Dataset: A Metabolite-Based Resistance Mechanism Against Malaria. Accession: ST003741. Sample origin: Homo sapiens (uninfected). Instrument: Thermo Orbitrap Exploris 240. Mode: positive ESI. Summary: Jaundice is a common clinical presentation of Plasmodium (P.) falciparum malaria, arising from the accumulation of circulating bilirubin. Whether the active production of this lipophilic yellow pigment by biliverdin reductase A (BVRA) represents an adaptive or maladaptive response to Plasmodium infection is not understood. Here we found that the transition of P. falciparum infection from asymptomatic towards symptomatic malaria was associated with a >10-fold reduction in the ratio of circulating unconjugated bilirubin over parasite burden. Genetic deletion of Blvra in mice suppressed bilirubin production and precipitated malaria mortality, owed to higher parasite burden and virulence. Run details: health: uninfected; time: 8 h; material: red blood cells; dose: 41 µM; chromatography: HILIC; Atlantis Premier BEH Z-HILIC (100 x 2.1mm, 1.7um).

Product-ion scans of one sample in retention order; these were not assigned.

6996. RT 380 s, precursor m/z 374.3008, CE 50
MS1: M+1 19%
52.2489 <0.87>;
100.8637 <0.94>;
141.5787 <0.96>;
161.2703 <1.00>

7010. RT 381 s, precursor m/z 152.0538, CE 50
56.0495 <0.82>;
63.0065 <0.62>;
66.0193 <0.35>;
106.0490 <0.45>;
137.0949 <1.00>

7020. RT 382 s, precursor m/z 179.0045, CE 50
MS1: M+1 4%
104.9681 <0.19>;
119.9915 <0.64>;
176.0098 <0.09>;
179.0047 <1.00>

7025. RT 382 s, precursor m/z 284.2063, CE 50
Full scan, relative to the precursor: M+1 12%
54.0123 <0.85>;
58.3690 <0.90>;
68.4436 <0.89>;
71.2450 <0.77>;
96.4263 <0.78>;
98.3431 <0.86>;
142.2293 <0.84>;
143.9541 <0.92>;
224.6680 <1.00>

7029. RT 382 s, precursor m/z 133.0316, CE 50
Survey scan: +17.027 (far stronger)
61.0108 <0.64>;
83.9022 <0.28>;
86.0964 <0.29>;
87.0263 <0.86>;
87.1000 <1.00>;
133.0322 <0.59>

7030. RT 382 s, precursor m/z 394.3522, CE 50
53.2483 <0.97>;
53.7943 <0.83>;
77.8683 <0.81>;
87.6622 <1.00>;
91.8351 <0.82>;
154.3727 <0.84>;
225.9053 <0.93>;
323.2511 <0.78>;
390.9185 <0.90>

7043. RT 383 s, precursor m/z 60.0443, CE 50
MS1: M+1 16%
42.0338 <0.02>;
43.0178 <0.36>;
44.0495 <0.01>;
49.5000 <0.01>;
60.0443 <1.00>

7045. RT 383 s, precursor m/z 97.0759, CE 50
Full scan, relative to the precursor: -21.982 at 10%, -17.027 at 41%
57.2043 <0.08>;
97.0760 <1.00>

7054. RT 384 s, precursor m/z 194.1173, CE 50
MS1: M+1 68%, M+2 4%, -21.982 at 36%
58.0652 <0.25>;
107.0494 <0.20>;
135.0440 <1.00>;
194.1174 <0.57>

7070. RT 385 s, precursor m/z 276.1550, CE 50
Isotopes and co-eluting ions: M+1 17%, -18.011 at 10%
55.9341 <0.38>;
60.0808 <1.00>;
61.9484 <0.29>;
115.8932 <0.32>;
128.0343 <0.39>;
185.0549 <0.39>;
199.0707 <0.60>

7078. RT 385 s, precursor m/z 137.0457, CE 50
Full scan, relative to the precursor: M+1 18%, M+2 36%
41.8146 <0.07>;
43.4777 <0.06>;
45.5879 <0.07>;
57.5625 <0.07>;
94.6426 <0.07>;
112.7377 <0.07>;
137.0459 <1.00>

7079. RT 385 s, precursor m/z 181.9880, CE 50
53.1493 <1.00>;
65.4767 <0.87>;
153.8062 <0.87>;
161.7925 <0.88>

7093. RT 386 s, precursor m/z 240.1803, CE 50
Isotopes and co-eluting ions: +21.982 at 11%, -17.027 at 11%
50.0710 <0.84>;
69.5963 <0.88>;
87.4525 <1.00>;
91.6263 <0.93>;
105.4164 <0.97>;
137.1796 <0.98>;
238.5567 <0.89>

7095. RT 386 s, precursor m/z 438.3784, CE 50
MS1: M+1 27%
67.8358 <0.81>;
89.0600 <0.98>;
112.3421 <0.78>;
121.3351 <0.83>;
332.9667 <0.84>;
344.9254 <1.00>

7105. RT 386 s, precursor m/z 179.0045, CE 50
77.8817 <0.22>;
119.9914 <0.59>;
177.0592 <0.26>;
179.0049 <1.00>

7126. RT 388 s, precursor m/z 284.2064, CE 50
50.2015 <0.92>;
53.4108 <0.77>;
61.1652 <0.88>;
73.5078 <0.81>;
83.1991 <0.89>;
93.4671 <1.00>;
222.8030 <0.78>

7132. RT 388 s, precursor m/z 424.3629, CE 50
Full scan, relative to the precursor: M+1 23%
61.1555 <0.57>;
64.2850 <0.51>;
73.3579 <0.62>;
89.0599 <1.00>;
134.2897 <0.62>;
228.0905 <0.64>;
258.9900 <0.56>

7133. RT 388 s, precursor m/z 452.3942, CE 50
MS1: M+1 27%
128.5393 <0.96>;
137.7291 <1.00>;
304.7809 <0.89>;
446.5382 <0.98>

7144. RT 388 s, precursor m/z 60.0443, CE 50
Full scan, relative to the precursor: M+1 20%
42.0337 <0.03>;
43.0178 <0.32>;
57.4197 <0.01>;
60.0443 <1.00>

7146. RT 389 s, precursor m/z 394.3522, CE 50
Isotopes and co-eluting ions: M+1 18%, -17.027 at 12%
69.1697 <0.88>;
94.9431 <0.83>;
106.2716 <0.98>;
154.1662 <0.92>;
155.2331 <1.00>;
242.0853 <0.89>

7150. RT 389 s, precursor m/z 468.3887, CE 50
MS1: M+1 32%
64.5001 <0.77>;
101.3076 <1.00>;
110.2409 <0.89>;
118.9788 <0.96>;
156.9513 <0.77>

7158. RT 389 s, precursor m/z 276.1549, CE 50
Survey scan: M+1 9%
51.0423 <0.34>;
60.0809 <1.00>;
61.9796 <0.41>;
111.1202 <0.36>;
128.0339 <0.36>;
129.1190 <0.39>

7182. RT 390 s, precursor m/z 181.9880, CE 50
139.1230 <0.98>;
179.3526 <1.00>

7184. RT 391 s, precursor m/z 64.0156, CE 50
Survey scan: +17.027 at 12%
40.3307 <0.83>;
41.9494 <0.77>;
42.2531 <0.96>;
42.3984 <0.77>;
42.9796 <0.71>;
43.2162 <0.80>;
43.9421 <0.68>;
45.9039 <0.97>;
46.4192 <0.80>;
47.4537 <0.75>;
48.2794 <0.77>;
48.7655 <0.75>;
50.8869 <0.76>;
51.0528 <0.73>;
53.3182 <0.81>;
55.0344 <0.68>;
55.4748 <1.00>;
55.9267 <0.71>;
57.0285 <0.66>;
59.0441 <0.79>;
60.2871 <0.76>;
61.0913 <0.64>;
61.5604 <0.84>

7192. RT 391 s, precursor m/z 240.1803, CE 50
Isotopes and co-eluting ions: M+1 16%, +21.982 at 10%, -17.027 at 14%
79.7212 <1.00>

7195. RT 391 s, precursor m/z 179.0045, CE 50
77.0332 <0.60>;
81.0912 <0.64>;
119.9913 <1.00>;
179.0049 <0.86>

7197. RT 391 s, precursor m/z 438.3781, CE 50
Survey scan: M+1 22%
64.2358 <0.87>;
65.2719 <0.84>;
76.8392 <1.00>;
96.7005 <0.87>;
126.6349 <0.85>;
251.4885 <0.95>;
292.6909 <0.89>

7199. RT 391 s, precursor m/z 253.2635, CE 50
55.0995 <0.26>;
155.4972 <0.28>;
253.2641 <1.00>

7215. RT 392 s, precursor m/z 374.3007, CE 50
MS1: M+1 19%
58.9811 <1.00>;
64.6879 <0.90>;
73.6019 <0.95>;
79.6271 <0.85>;
122.5511 <0.86>;
199.6543 <0.80>

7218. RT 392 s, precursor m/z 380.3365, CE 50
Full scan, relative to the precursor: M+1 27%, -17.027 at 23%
53.4890 <0.93>;
56.1295 <0.91>;
79.8486 <0.80>;
85.9710 <0.77>;
104.8180 <0.98>;
247.9930 <1.00>;
375.5961 <0.89>

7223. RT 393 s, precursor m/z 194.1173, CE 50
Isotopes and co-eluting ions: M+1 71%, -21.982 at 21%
58.0652 <0.27>;
107.0491 <0.23>;
135.0440 <1.00>;
135.1290 <0.07>;
194.1171 <0.63>

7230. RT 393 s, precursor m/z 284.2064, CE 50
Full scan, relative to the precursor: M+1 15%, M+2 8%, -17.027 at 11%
59.8708 <1.00>;
78.6662 <0.94>;
115.5301 <0.76>;
145.1166 <0.89>

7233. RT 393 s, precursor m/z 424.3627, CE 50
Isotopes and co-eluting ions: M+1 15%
52.1865 <1.00>;
69.6009 <0.98>;
89.0597 <0.93>;
89.4545 <0.83>;
93.2526 <0.89>;
102.5171 <0.84>;
180.1973 <0.84>;
358.7942 <1.00>

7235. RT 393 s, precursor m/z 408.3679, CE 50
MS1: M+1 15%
63.5412 <0.88>;
67.3231 <0.94>;
85.4387 <0.94>;
90.8282 <0.94>;
102.9161 <0.95>;
112.2068 <0.99>;
357.3702 <1.00>

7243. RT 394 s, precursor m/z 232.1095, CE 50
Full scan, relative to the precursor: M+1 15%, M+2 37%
51.8365 <0.06>;
55.6180 <0.06>;
97.4342 <0.06>;
232.1098 <1.00>

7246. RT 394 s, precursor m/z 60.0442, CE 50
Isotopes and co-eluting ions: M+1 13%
42.0338 <0.02>;
43.0178 <0.37>;
60.0443 <1.00>

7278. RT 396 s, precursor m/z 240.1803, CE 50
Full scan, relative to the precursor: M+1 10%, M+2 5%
52.6607 <0.46>;
58.0651 <1.00>;
125.3517 <0.41>;
126.2408 <0.35>;
129.4417 <0.45>;
138.7265 <0.37>;
139.5634 <0.40>;
218.9028 <0.47>

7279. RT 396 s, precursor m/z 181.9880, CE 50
47.9918 <0.66>;
50.8453 <0.70>;
57.3843 <0.74>;
116.7316 <0.62>;
132.0309 <1.00>;
139.1250 <0.80>

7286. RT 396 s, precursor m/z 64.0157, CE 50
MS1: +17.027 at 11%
40.3201 <1.00>

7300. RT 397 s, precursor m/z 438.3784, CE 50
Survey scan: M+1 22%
89.0592 <1.00>;
94.5936 <0.80>;
273.7945 <0.71>;
393.3232 <0.70>;
423.5761 <0.79>

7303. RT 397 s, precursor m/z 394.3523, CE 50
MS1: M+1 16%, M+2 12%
62.8442 <0.99>;
71.3283 <0.84>;
94.8181 <1.00>;
159.0713 <0.97>;
246.3547 <0.86>;
333.9395 <0.95>

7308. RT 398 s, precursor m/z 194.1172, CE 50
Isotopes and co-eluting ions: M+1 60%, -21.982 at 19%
58.0649 <0.30>;
107.0493 <0.22>;
135.0440 <1.00>;
148.1109 <0.06>;
194.1176 <0.54>

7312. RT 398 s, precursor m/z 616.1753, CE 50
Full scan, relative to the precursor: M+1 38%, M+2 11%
91.9384 <0.07>;
270.0429 <0.07>;
468.1006 <0.09>;
479.4716 <0.07>;
482.1178 <0.10>;
483.1309 <0.15>;
497.1438 <0.45>;
498.1513 <0.79>;
520.4639 <0.07>;
557.1619 <0.91>;
616.1748 <1.00>

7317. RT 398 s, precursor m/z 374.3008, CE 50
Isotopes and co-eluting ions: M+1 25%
66.6843 <0.84>;
97.2601 <0.98>;
108.2364 <0.79>;
111.7528 <0.81>;
124.6178 <1.00>;
211.3383 <0.91>

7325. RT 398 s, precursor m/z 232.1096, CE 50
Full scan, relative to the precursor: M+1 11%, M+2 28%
64.6870 <0.04>;
67.3566 <0.04>;
67.5011 <0.03>;
78.1653 <0.03>;
88.2699 <0.03>;
232.1098 <1.00>

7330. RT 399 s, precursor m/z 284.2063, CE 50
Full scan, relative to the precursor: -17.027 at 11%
51.2159 <0.94>;
59.9483 <1.00>;
83.5671 <0.90>

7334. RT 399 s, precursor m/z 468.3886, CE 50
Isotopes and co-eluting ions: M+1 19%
51.4432 <0.97>;
61.8911 <0.90>;
66.4477 <0.87>;
66.8532 <1.00>;
84.6544 <0.84>;
85.3960 <0.96>;
101.4640 <0.85>

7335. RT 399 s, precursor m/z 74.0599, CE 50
46.0651 <1.00>;
74.0600 <0.08>

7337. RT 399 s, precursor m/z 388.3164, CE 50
64.0987 <0.77>;
65.8726 <0.75>;
81.6651 <1.00>;
87.5666 <0.79>;
94.8091 <0.85>;
111.2081 <0.83>;
140.4395 <0.85>

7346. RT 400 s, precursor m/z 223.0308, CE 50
119.9911 <0.27>;
163.0100 <1.00>;
223.0310 <0.80>

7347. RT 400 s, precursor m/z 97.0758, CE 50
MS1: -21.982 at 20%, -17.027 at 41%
70.0652 <0.07>;
97.0761 <1.00>
